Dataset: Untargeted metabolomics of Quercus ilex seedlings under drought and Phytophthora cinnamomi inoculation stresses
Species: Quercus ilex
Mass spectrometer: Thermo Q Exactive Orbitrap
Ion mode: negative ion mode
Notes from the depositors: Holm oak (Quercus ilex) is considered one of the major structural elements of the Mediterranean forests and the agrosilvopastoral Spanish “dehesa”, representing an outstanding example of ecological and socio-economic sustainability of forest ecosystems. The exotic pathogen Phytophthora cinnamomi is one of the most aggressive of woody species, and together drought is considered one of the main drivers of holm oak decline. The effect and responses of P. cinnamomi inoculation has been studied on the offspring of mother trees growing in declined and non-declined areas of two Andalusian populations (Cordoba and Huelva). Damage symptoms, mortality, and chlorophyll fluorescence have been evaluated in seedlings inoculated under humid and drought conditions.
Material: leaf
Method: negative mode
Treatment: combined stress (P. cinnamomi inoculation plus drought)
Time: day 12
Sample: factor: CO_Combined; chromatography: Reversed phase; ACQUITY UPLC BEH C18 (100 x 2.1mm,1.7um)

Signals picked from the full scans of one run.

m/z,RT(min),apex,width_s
355.067,3.70,3.1e6,4
695.071,3.70,1.4e6,7
575.119,3.70,3.0e6,14
313.056,3.70,1.5e6,3
646.126,3.71,1.2e6,14
576.127,3.71,6.5e6,3
158.082,3.71,1.5e6,4
707.161,3.71,1.5e6,6
417.104,3.72,1.6e6,4
89.024,3.72,1.4e6,38
663.136,3.72,9.1e5,7
451.124,3.73,2.5e6,3
112.982,3.73,1.9e6,6
528.036,3.73,1.4e6,2
963.176,3.74,2.0e6,3
933.064,3.74,1.8e6,3
588.063,3.74,8.5e5,6
677.151,3.74,8.3e5,5
751.151,3.75,1.7e6,5
512.059,3.75,8.2e5,3
664.071,3.75,2.9e6,2
587.057,3.76,2.5e6,3
217.108,3.76,8.8e5,4
624.076,3.76,4.7e6,2
183.066,3.76,2.4e6,3
739.188,3.76,1.3e6,7
194.946,3.77,1.1e6,10
230.103,3.77,1.1e6,4
371.098,3.77,9.5e5,3
183.030,3.78,8.5e5,4
584.125,3.79,2.2e6,9
728.658,3.79,1.0e6,26
395.192,3.79,1.2e6,3
174.956,3.80,1.2e6,10
249.134,3.80,1.2e6,3
112.982,3.80,2.2e6,8
164.957,3.80,1.9e6,10
313.056,3.80,1.0e6,4
401.109,3.81,3.6e6,4
721.140,3.81,1.6e6,2
